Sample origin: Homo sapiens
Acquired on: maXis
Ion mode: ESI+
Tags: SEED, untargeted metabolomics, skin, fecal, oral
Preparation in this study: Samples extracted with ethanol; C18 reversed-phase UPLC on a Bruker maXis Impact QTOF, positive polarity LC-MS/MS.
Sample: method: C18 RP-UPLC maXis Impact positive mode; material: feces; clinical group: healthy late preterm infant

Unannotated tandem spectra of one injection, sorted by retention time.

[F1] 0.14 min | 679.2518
337.105 <51> 338.109 <9> 365.135 <100> 366.139 <25> 367.141 <4>

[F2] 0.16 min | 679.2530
337.105 <51> 338.105 <11> 365.135 <100> 366.139 <25> 391.085 <2> 622.035 <3>

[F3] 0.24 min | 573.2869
84.081 <12> 111.044 <8> 164.106 <31> 181.134 <100> 182.135 <7> 194.117 <15> 204.088 <6> 211.144 <15> 214.005 <18> 229.153 <9>
261.029 <7> 279.038 <44> 321.047 <18> 333.047 <6> 374.181 <9> 391.207 <43> 392.199 <10> 409.218 <9> 427.229 <13> 538.259 <7>
555.277 <23> 573.286 <29>

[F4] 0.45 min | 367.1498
130.064 <20> 132.081 <18> 144.080 <43> 156.081 <63> 158.095 <16> 160.075 <18> 168.081 <20> 170.060 <35> 182.059 <33> 184.075 <49>
188.071 <30> 200.070 <11> 202.086 <49> 212.069 <26> 229.096 <25> 230.081 <100> 231.082 <14> 258.112 <18> 276.126 <10> 314.101 <12>
332.112 <33> 350.123 <11>

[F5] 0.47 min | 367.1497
130.065 <19> 132.081 <13> 144.081 <70> 146.060 <15> 156.080 <72> 157.084 <16> 158.097 <14> 160.075 <32> 168.080 <30> 170.060 <44>
182.059 <33> 183.092 <12> 184.075 <56> 188.071 <36> 202.086 <52> 212.072 <24> 229.097 <17> 230.081 <100> 231.084 <14> 258.111 <25>
332.112 <20> 350.127 <14>

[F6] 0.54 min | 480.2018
120.081 <100> 121.084 <10> 131.050 <3> 149.060 <8> 166.086 <89> 167.089 <10>

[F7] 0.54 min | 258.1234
70.068 <2> 80.052 <7> 84.081 <3> 86.098 <4> 95.050 <5> 98.097 <4> 105.034 <100> 106.036 <5> 107.060 <76> 108.045 <2>
108.064 <3> 109.076 <11> 119.059 <5> 136.087 <38> 137.070 <6> 137.090 <5> 139.088 <5> 196.130 <3> 198.025 <3> 214.143 <5>
239.139 <3> 258.123 <7>

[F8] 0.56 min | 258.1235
77.039 <3> 80.051 <14> 84.081 <4> 86.097 <3> 95.049 <12> 98.096 <3> 105.034 <100> 106.040 <4> 107.060 <87> 108.062 <4>
109.076 <10> 119.061 <7> 125.067 <3> 136.087 <40> 137.073 <6> 139.007 <3> 198.018 <3> 258.122 <5>

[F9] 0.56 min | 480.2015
107.050 <2> 120.081 <100> 121.084 <12> 131.048 <4> 149.060 <10> 166.086 <85> 167.087 <8> 337.103 <2>

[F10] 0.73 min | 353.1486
105.035 <6> 112.992 <8> 115.005 <7> 116.071 <13> 133.018 <15> 141.091 <7> 151.029 <13> 157.085 <5> 165.043 <7> 167.085 <7>
171.036 <7> 173.050 <26> 189.043 <25> 190.050 <5> 191.059 <74> 207.052 <29> 209.069 <92> 219.054 <100> 220.056 <5> 225.061 <6>
237.064 <65> 307.148 <11>

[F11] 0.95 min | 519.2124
144.081 <3> 146.060 <13> 147.062 <2> 149.061 <2> 159.091 <4> 188.070 <100> 189.074 <13> 205.097 <28> 206.101 <4> 313.098 <2>
337.106 <3>

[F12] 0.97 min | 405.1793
146.061 <2> 181.053 <9> 188.070 <9> 199.065 <43> 200.067 <4> 205.095 <3> 217.074 <100> 218.079 <8> 227.060 <10> 235.085 <35>
236.088 <3> 245.070 <77> 246.073 <8> 263.080 <37> 264.083 <5> 341.165 <6>

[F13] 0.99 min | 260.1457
72.082 <4> 107.086 <4> 118.047 <21> 125.096 <9> 127.008 <4> 127.051 <10> 128.071 <16> 141.023 <3> 143.106 <4> 144.063 <10>
147.034 <3> 151.070 <9> 162.081 <12> 171.086 <100> 173.050 <3> 180.090 <37> 181.052 <5> 191.058 <6> 199.064 <18> 217.075 <39>
218.073 <3> 235.084 <8>

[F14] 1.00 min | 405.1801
159.031 <2> 181.053 <5> 188.071 <3> 199.065 <41> 200.068 <4> 217.075 <100> 218.078 <10> 227.056 <5> 235.084 <34> 236.089 <5>
245.032 <3> 245.070 <73> 246.072 <8> 263.079 <33> 264.084 <4> 341.161 <6> 359.178 <2>

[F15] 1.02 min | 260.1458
72.081 <13> 95.062 <11> 105.034 <14> 107.085 <9> 118.045 <37> 125.097 <24> 127.052 <13> 128.071 <60> 143.104 <22> 144.062 <19>
144.994 <10> 162.081 <23> 167.154 <10> 171.086 <100> 173.048 <13> 180.091 <74> 181.051 <15> 199.063 <24> 215.024 <10> 217.076 <77>
218.080 <9> 235.083 <10>

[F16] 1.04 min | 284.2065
89.061 <6> 95.061 <100> 97.077 <4> 105.033 <6> 107.063 <9> 109.066 <5> 112.087 <11> 124.087 <46> 128.107 <4> 137.061 <5>
138.101 <26> 139.105 <4> 149.060 <7> 168.076 <8> 173.048 <4> 181.044 <5> 191.061 <5> 199.067 <5> 215.061 <4> 217.076 <20>
236.176 <12>

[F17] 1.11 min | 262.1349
84.046 <100> 86.097 <44> 95.061 <43> 105.036 <21> 116.986 <20> 118.047 <19> 125.096 <33> 142.053 <30> 167.155 <35> 169.085 <25>
198.111 <43> 215.024 <20> 262.135 <86>

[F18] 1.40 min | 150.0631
77.039 <26> 95.050 <23> 105.036 <100> 106.036 <8> 150.064 <3>

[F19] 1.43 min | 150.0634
77.040 <15> 95.049 <29> 105.036 <100> 106.044 <3>

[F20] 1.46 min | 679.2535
337.105 <54> 338.109 <11> 365.136 <100> 366.139 <20> 367.143 <3>

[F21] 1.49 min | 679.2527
337.104 <46> 338.108 <11> 365.137 <100> 366.139 <22>

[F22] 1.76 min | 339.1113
105.033 <29> 149.057 <9> 163.077 <17> 169.052 <5> 337.105 <100>

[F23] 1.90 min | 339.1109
105.034 <35> 149.012 <7> 163.076 <28> 173.008 <5> 215.023 <5> 337.106 <100> 339.108 <5>

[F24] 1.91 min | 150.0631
77.040 <24> 95.049 <35> 105.036 <100> 106.037 <14> 150.061 <4>

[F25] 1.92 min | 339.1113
105.034 <15> 131.001 <6> 149.012 <10> 163.076 <30> 169.016 <6> 215.021 <4> 235.052 <6> 337.107 <100> 339.116 <5>

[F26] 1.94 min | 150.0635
77.040 <18> 95.050 <33> 96.051 <3> 99.004 <3> 105.035 <100> 106.037 <6>

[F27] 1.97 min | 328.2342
105.035 <31> 148.111 <3> 149.060 <100> 196.101 <4> 215.026 <3> 280.168 <11> 281.168 <6> 285.070 <3> 326.174 <3>

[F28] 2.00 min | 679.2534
337.106 <42> 338.109 <9> 365.137 <100> 366.141 <19> 367.146 <3>

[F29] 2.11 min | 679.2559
337.106 <50> 338.109 <11> 365.138 <100> 366.142 <23> 367.146 <5>

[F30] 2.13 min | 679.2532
337.106 <59> 338.109 <14> 365.137 <100> 366.140 <21> 367.142 <3>

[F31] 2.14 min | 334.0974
105.034 <27> 106.037 <2> 149.060 <100> 150.063 <11>

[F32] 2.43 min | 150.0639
77.039 <27> 95.050 <30> 105.035 <100> 106.041 <6>

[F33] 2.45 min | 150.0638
77.040 <29> 95.049 <37> 96.052 <3> 105.035 <100> 106.038 <14> 108.037 <3> 118.064 <3>

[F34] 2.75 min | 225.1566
95.062 <13> 95.087 <4> 96.069 <19> 105.031 <6> 109.076 <21> 110.084 <4> 122.063 <4> 123.090 <6> 125.107 <8> 135.092 <5>
136.103 <3> 149.060 <7> 150.105 <4> 165.138 <5> 179.001 <3> 179.121 <4> 179.155 <28> 180.162 <5> 206.119 <3> 207.150 <100>
208.154 <18> 209.163 <4>

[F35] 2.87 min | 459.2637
130.099 <8> 133.099 <4> 144.139 <4> 149.061 <4> 156.077 <4> 157.112 <4> 158.090 <4> 175.120 <100> 176.125 <9> 180.103 <5>
181.051 <12> 200.126 <3> 207.157 <3> 216.120 <4> 230.139 <3> 233.082 <5> 237.133 <4> 239.179 <4> 246.072 <4> 262.107 <11>
284.169 <5> 441.255 <7>

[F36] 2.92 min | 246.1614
81.046 <2> 94.066 <21> 95.062 <47> 96.062 <3> 108.081 <3> 134.097 <5> 144.084 <2> 146.099 <2> 171.090 <3> 173.095 <2>
174.105 <3> 176.119 <11> 188.120 <100> 189.121 <11> 228.149 <13>

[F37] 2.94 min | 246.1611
81.046 <6> 94.066 <28> 95.061 <51> 96.065 <4> 108.081 <5> 119.086 <3> 120.081 <3> 134.096 <4> 144.081 <5> 145.086 <3>
146.096 <4> 159.089 <3> 172.089 <4> 173.096 <5> 176.119 <9> 186.102 <6> 188.119 <100> 189.123 <11> 202.134 <6> 228.149 <12>
244.142 <3> 246.161 <8>

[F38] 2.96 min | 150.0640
77.040 <20> 79.057 <3> 95.050 <44> 105.036 <100> 106.041 <5> 106.066 <4>

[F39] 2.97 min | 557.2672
116.072 <7> 149.060 <2> 158.093 <12> 175.120 <100> 176.122 <9> 249.066 <3> 267.173 <4> 284.202 <11> 285.201 <2> 337.105 <4>
382.170 <7> 387.139 <6> 441.289 <21> 442.295 <8> 459.300 <48> 460.303 <16> 461.304 <4> 477.313 <17> 478.313 <3> 539.261 <15>
540.263 <6> 557.268 <63>

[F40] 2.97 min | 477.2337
86.098 <10> 89.060 <7> 130.088 <9> 137.060 <13> 138.056 <5> 175.121 <5> 230.144 <5> 231.056 <12> 233.079 <25> 245.053 <5>
249.065 <13> 263.059 <5> 265.108 <6> 265.148 <9> 267.157 <11> 281.082 <5> 304.129 <6> 305.089 <7> 338.245 <5> 475.225 <7>
475.279 <5> 477.233 <100>

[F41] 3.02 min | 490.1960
93.071 <5> 107.087 <5> 133.100 <6> 145.102 <15> 147.117 <10> 157.102 <22> 159.117 <18> 171.119 <5> 183.118 <8> 185.132 <5>
197.133 <12> 199.149 <23> 211.150 <6> 213.164 <6> 249.072 <6> 253.197 <100> 254.201 <21> 265.146 <4> 267.176 <5> 271.207 <54>
272.211 <15> 351.164 <11>

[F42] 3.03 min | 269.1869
95.061 <24> 105.070 <9> 108.082 <9> 120.081 <10> 121.086 <16> 129.070 <10> 131.087 <16> 151.125 <16> 152.132 <14> 153.139 <17>
159.082 <16> 165.140 <22> 170.076 <9> 179.118 <26> 181.134 <100> 204.081 <9> 223.143 <11> 226.099 <22> 231.155 <9> 249.115 <11>
251.175 <15> 269.189 <16>

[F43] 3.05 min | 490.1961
131.088 <7> 133.102 <15> 145.102 <15> 147.117 <19> 157.102 <24> 159.117 <23> 183.117 <10> 187.150 <7> 197.130 <7> 199.148 <24>
211.148 <10> 227.182 <7> 253.197 <100> 254.201 <23> 257.139 <7> 265.142 <10> 267.165 <7> 268.178 <8> 271.208 <45> 272.212 <9>
351.165 <8> 398.117 <7>

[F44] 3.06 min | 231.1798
72.073 <2> 72.085 <4> 79.056 <2> 94.067 <3> 95.061 <4> 95.086 <8> 96.085 <3> 97.088 <3> 98.094 <2> 103.054 <3>
105.035 <3> 110.096 <4> 123.104 <3> 156.175 <11> 161.111 <3> 164.145 <3> 166.160 <39> 167.163 <6> 184.170 <100> 185.173 <19>
207.053 <2> 215.024 <2>

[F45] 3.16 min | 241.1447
71.050 <22> 86.098 <31> 91.055 <32> 95.049 <28> 99.044 <97> 105.035 <50> 105.070 <22> 107.085 <21> 119.086 <30> 121.103 <28>
123.084 <34> 133.102 <41> 134.100 <24> 149.100 <24> 161.099 <28> 174.094 <24> 193.139 <25> 193.170 <38> 214.137 <100> 215.021 <22>
221.167 <56> 239.179 <26>

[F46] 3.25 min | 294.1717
84.082 <10> 95.052 <10> 102.091 <19> 107.050 <12> 119.049 <20> 121.066 <13> 123.045 <44> 123.117 <20> 134.060 <10> 135.069 <87>
136.075 <25> 145.051 <17> 146.061 <15> 147.045 <24> 153.092 <10> 165.057 <16> 202.107 <16> 211.076 <10> 230.155 <30> 237.091 <10>
248.166 <100> 249.169 <11>

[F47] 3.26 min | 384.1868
107.086 <7> 131.086 <15> 133.101 <7> 143.087 <7> 145.102 <12> 155.087 <8> 157.103 <24> 159.118 <7> 171.118 <8> 185.133 <6>
195.118 <12> 197.134 <8> 209.134 <9> 236.157 <6> 251.181 <100> 252.185 <20> 268.208 <54> 269.195 <17> 286.219 <34> 349.150 <17>
366.176 <24> 384.187 <14>

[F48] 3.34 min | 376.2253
86.099 <4> 94.066 <8> 95.062 <23> 105.035 <8> 112.076 <9> 120.082 <3> 122.097 <6> 124.075 <18> 149.061 <13> 152.118 <4>
188.119 <100> 189.123 <10> 200.120 <4> 204.117 <7> 205.122 <36> 206.129 <37> 207.135 <4> 214.135 <7> 216.150 <35> 217.154 <5>
232.147 <3> 358.217 <4>

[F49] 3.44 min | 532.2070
126.022 <15> 133.102 <17> 145.102 <26> 147.118 <17> 157.102 <36> 159.118 <39> 171.117 <14> 186.059 <47> 197.134 <15> 211.149 <24>
223.148 <13> 253.196 <84> 254.200 <14> 279.212 <100> 280.216 <18> 297.224 <36> 311.184 <14> 351.166 <25> 377.180 <18> 400.233 <18>
418.243 <15> 516.211 <12>

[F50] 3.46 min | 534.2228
133.102 <18> 145.102 <27> 147.118 <17> 157.102 <46> 159.118 <42> 171.117 <16> 185.135 <15> 186.059 <43> 211.148 <19> 213.164 <19>
215.181 <13> 223.149 <16> 253.196 <82> 254.200 <21> 279.212 <100> 280.215 <23> 297.223 <37> 311.185 <15> 351.165 <20> 377.181 <14>
400.233 <14> 418.243 <13>

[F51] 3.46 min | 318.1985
73.030 <40> 80.056 <10> 87.045 <6> 89.061 <77> 90.066 <6> 95.061 <6> 102.070 <13> 105.033 <42> 106.038 <35> 109.064 <6>
133.087 <40> 134.061 <6> 146.096 <7> 147.121 <7> 149.060 <100> 150.063 <78> 167.035 <8> 177.096 <8> 177.117 <7> 241.098 <7>
255.113 <6> 274.190 <6>

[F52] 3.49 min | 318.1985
58.044 <4> 73.029 <5> 89.061 <9> 95.062 <14> 105.035 <53> 106.038 <32> 127.071 <5> 133.087 <13> 134.100 <12> 145.101 <7>
149.061 <100> 150.064 <72> 151.066 <4> 157.102 <8> 158.111 <5> 159.120 <7> 167.035 <6> 204.138 <5> 230.167 <5> 240.087 <5>
241.100 <9> 274.181 <6>

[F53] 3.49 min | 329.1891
84.083 <5> 89.059 <3> 95.061 <6> 95.085 <3> 99.046 <3> 105.034 <30> 107.087 <6> 125.061 <5> 126.023 <8> 141.093 <4>
149.061 <100> 150.066 <5> 161.097 <4> 163.116 <4> 172.943 <4> 190.952 <5> 191.106 <3> 209.120 <4> 237.092 <5> 251.072 <3>
327.174 <3> 327.225 <6>

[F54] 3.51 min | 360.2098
83.050 <12> 87.045 <28> 89.061 <45> 99.046 <20> 105.034 <63> 111.043 <15> 122.065 <18> 133.087 <34> 137.062 <9> 151.114 <10>
153.092 <9> 155.069 <15> 163.076 <100> 164.080 <9> 207.061 <15> 233.071 <14> 245.070 <10> 251.083 <15> 277.099 <18> 321.120 <11>
337.172 <10> 358.236 <16>

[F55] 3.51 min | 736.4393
87.045 <15> 89.061 <52> 99.045 <12> 111.044 <18> 125.061 <7> 131.071 <9> 133.087 <100> 134.089 <6> 155.071 <33> 173.081 <13>
175.098 <7> 177.114 <36> 199.098 <12> 221.139 <7> 239.150 <8> 261.135 <7> 287.152 <11> 305.162 <9> 331.179 <7> 719.412 <44>
720.417 <19> 736.436 <26>

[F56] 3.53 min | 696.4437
87.046 <7> 89.061 <58> 90.065 <3> 131.071 <5> 133.087 <100> 134.091 <7> 175.097 <6> 177.113 <44> 178.117 <4> 221.139 <9>
265.166 <5> 309.192 <3> 353.220 <2> 397.247 <2> 679.418 <23> 680.422 <8> 696.444 <18>

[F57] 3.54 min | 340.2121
58.045 <10> 73.030 <32> 80.056 <16> 87.046 <7> 89.061 <100> 90.064 <8> 102.069 <20> 105.035 <41> 110.062 <7> 111.073 <7>
124.081 <8> 133.087 <55> 149.062 <5> 155.101 <5> 163.076 <46> 177.115 <15> 181.054 <6> 232.183 <5> 320.226 <5> 338.109 <6>
338.226 <5> 340.216 <6>

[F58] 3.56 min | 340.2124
73.030 <9> 89.061 <35> 95.061 <10> 105.035 <100> 109.065 <8> 123.078 <8> 129.069 <9> 133.062 <7> 133.087 <9> 149.062 <9>
154.085 <9> 163.077 <91> 167.073 <7> 181.051 <13> 236.132 <10> 267.156 <15> 320.230 <10> 321.218 <8> 323.105 <6> 338.109 <7>
338.204 <7> 338.239 <7>

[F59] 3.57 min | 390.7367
84.083 <15> 87.046 <16> 89.061 <37> 99.046 <16> 109.066 <8> 111.045 <27> 130.089 <15> 133.086 <12> 147.116 <13> 151.076 <100>
152.081 <10> 160.049 <9> 168.177 <9> 180.142 <25> 192.137 <11> 203.107 <10> 229.123 <16> 243.171 <40> 247.133 <15> 255.174 <13>
261.130 <9> 372.183 <9>

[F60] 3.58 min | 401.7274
85.032 <26> 87.046 <31> 89.061 <31> 99.045 <32> 105.037 <27> 111.044 <18> 133.088 <37> 145.100 <17> 163.074 <28> 167.069 <20>
177.111 <18> 217.091 <21> 233.074 <19> 272.153 <100> 277.095 <18> 305.160 <17> 347.178 <24> 349.190 <24> 379.180 <20> 382.275 <20>
391.198 <32> 393.212 <22>

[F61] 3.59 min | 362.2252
58.044 <7> 71.052 <2> 73.030 <32> 80.056 <15> 87.046 <16> 89.061 <100> 90.064 <4> 102.069 <18> 105.035 <15> 107.049 <3>
111.075 <5> 113.063 <2> 115.076 <2> 124.082 <9> 133.087 <66> 134.090 <4> 155.103 <2> 163.077 <7> 177.113 <15> 221.141 <3>
342.174 <4> 360.180 <4>

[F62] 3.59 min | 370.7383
73.030 <18> 80.056 <10> 87.046 <11> 89.061 <100> 90.065 <3> 102.069 <18> 107.073 <4> 109.102 <4> 111.075 <3> 124.081 <9>
126.025 <4> 131.071 <3> 133.087 <77> 134.091 <7> 135.119 <5> 144.079 <3> 146.095 <3> 177.113 <28> 193.160 <4> 211.171 <4>
221.139 <4> 233.155 <4>

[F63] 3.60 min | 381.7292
73.030 <14> 89.061 <100> 124.083 <12> 133.086 <74> 161.065 <19> 163.028 <19> 174.075 <18> 177.112 <49> 181.039 <13> 196.086 <27>
207.056 <43> 218.100 <25> 233.071 <23> 240.115 <19> 251.082 <59> 277.097 <44> 284.140 <15> 321.125 <26> 337.174 <13> 359.184 <44>
359.688 <27> 365.149 <12>
